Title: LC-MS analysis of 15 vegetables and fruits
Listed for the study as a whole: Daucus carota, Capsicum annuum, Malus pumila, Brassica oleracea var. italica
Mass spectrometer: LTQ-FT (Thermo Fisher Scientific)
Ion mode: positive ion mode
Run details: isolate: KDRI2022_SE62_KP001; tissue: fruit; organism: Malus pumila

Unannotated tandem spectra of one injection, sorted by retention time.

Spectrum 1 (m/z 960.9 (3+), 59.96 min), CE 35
mz 1353.5 rel 100
mz 802.6 rel 71
mz 707.5 rel 57
mz 1219.5 rel 50
mz 1354.2 rel 49
mz 1241.7 rel 45
mz 1369.7 rel 44
mz 1637.1 rel 40
mz 1086.2 rel 40
mz 836.4 rel 37
mz 1637.9 rel 35
mz 1102.2 rel 33
mz 888.5 rel 33
mz 535.4 rel 31
mz 1102.9 rel 30
mz 974.6 rel 28
mz 902.8 rel 28
mz 1220.3 rel 28
mz 1069.5 rel 27
mz 975.8 rel 23
mz 1087.1 rel 20
mz 1242.5 rel 19
mz 1103.8 rel 18
mz 536.3 rel 17
mz 819.4 rel 17
mz 1605.2 rel 17
mz 1356.0 rel 15
mz 1355.4 rel 14
mz 867.4 rel 14
mz 923.0 rel 13
mz 1507.7 rel 12
mz 440.3 rel 12
mz 1077.9 rel 12
mz 1604.1 rel 11
mz 1508.8 rel 11
mz 746.2 rel 10

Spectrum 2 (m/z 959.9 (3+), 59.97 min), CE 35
mz 875.3 rel 100
mz 652.1 rel 76
mz 567.3 rel 29
mz 873.9 rel 25
mz 627.1 rel 21
mz 783.4 rel 16
mz 889.0 rel 13

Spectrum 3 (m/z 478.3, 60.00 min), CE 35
mz 316.3 rel 100
mz 460.4 rel 10
mz 298.3 rel 8
mz 358.3 rel 6
mz 224.1 rel 6
mz 280.3 rel 5
mz 442.3 rel 5

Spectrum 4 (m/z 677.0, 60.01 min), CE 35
mz 658.9 rel 100
mz 601.3 rel 23
mz 349.2 rel 22
mz 605.0 rel 20
mz 657.2 rel 16
mz 630.8 rel 15
mz 632.7 rel 15
mz 557.5 rel 14
mz 346.1 rel 14
mz 650.2 rel 14
mz 641.3 rel 13
mz 294.5 rel 12
mz 631.5 rel 11
mz 395.2 rel 10
mz 606.2 rel 10
mz 473.3 rel 9
mz 619.6 rel 9
mz 648.0 rel 9
mz 640.6 rel 9
mz 662.5 rel 8
mz 664.6 rel 8
mz 544.5 rel 7
mz 358.1 rel 7
mz 589.0 rel 7
mz 643.5 rel 7
mz 393.4 rel 7
mz 613.5 rel 6
mz 441.1 rel 6
mz 622.3 rel 6
mz 531.0 rel 5
mz 548.0 rel 5
mz 237.2 rel 5
mz 430.5 rel 5
mz 649.4 rel 5
mz 383.0 rel 5
mz 636.0 rel 4

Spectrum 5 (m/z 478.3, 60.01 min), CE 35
mz 316.3 rel 100
mz 317.3 rel 66
mz 460.3 rel 14
mz 461.4 rel 12
mz 224.1 rel 10
mz 298.2 rel 6
mz 443.4 rel 6
mz 442.3 rel 6
mz 358.3 rel 6
mz 280.3 rel 5
mz 206.1 rel 5
mz 299.4 rel 4
mz 359.5 rel 4

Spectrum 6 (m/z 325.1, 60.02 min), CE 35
mz 268.1 rel 100
mz 269.1 rel 22
mz 288.8 rel 6
mz 212.1 rel 5
mz 307.2 rel 4

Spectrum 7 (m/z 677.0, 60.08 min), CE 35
mz 658.3 rel 100
mz 665.1 rel 98
mz 661.2 rel 61
mz 533.1 rel 54
mz 585.3 rel 52
mz 313.1 rel 52
mz 448.4 rel 50
mz 515.4 rel 34
mz 514.4 rel 32
mz 641.6 rel 31
mz 637.9 rel 30
mz 598.2 rel 29
mz 286.1 rel 28
mz 640.8 rel 28
mz 648.7 rel 27
mz 634.9 rel 25
mz 518.1 rel 21
mz 634.1 rel 21
mz 642.3 rel 21
mz 368.3 rel 18
mz 530.9 rel 18
mz 523.2 rel 16
mz 601.4 rel 15
mz 222.3 rel 13
mz 659.4 rel 13
mz 639.8 rel 11
mz 433.6 rel 11
mz 430.0 rel 11
mz 297.0 rel 11
mz 415.6 rel 10
mz 403.1 rel 10
mz 578.5 rel 10
mz 467.5 rel 9
mz 429.4 rel 9
mz 623.4 rel 7
mz 379.1 rel 7

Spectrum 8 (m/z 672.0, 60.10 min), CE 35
mz 639.3 rel 100
mz 653.6 rel 70
mz 567.3 rel 49
mz 367.3 rel 45
mz 645.7 rel 44
mz 633.3 rel 35
mz 655.2 rel 35
mz 507.3 rel 34
mz 658.1 rel 32
mz 295.5 rel 30
mz 614.8 rel 30
mz 582.0 rel 26
mz 537.5 rel 25
mz 251.4 rel 24
mz 613.6 rel 24
mz 640.6 rel 24
mz 411.2 rel 17
mz 563.0 rel 15
mz 642.0 rel 15
mz 322.8 rel 15
mz 279.1 rel 15
mz 266.9 rel 14
mz 321.3 rel 13
mz 514.7 rel 12
mz 548.3 rel 12
mz 227.0 rel 10
mz 477.1 rel 10
mz 490.5 rel 10
mz 484.9 rel 9
mz 328.4 rel 9
mz 555.7 rel 9
mz 612.3 rel 9
mz 583.1 rel 9
mz 339.2 rel 9
mz 636.1 rel 8
mz 597.5 rel 7

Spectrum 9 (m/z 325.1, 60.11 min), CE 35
mz 268.2 rel 100
mz 269.2 rel 21
mz 289.0 rel 5
mz 212.0 rel 4
mz 307.2 rel 3

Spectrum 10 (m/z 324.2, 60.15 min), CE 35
mz 268.1 rel 100
mz 212.1 rel 4

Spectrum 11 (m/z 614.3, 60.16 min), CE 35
mz 596.4 rel 100
mz 524.0 rel 96
mz 595.5 rel 85
mz 568.8 rel 81
mz 597.4 rel 75
mz 484.4 rel 70
mz 578.6 rel 66
mz 568.0 rel 62
mz 478.5 rel 50
mz 526.0 rel 47
mz 554.7 rel 40
mz 570.4 rel 38
mz 514.5 rel 35
mz 455.3 rel 34
mz 402.6 rel 32
mz 541.0 rel 30
mz 267.1 rel 30
mz 525.1 rel 27
mz 512.7 rel 26
mz 495.8 rel 25
mz 602.0 rel 24
mz 391.4 rel 23
mz 392.2 rel 22
mz 562.5 rel 20
mz 497.2 rel 18
mz 558.6 rel 16
mz 309.3 rel 16
mz 560.6 rel 14
mz 306.5 rel 14
mz 279.9 rel 13
mz 377.3 rel 12
mz 307.2 rel 11
mz 254.1 rel 11
mz 350.9 rel 11
mz 432.3 rel 10
mz 390.2 rel 10

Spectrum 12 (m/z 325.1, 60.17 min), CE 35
mz 268.1 rel 100
mz 269.1 rel 22
mz 288.8 rel 6
mz 307.1 rel 5
mz 212.1 rel 4
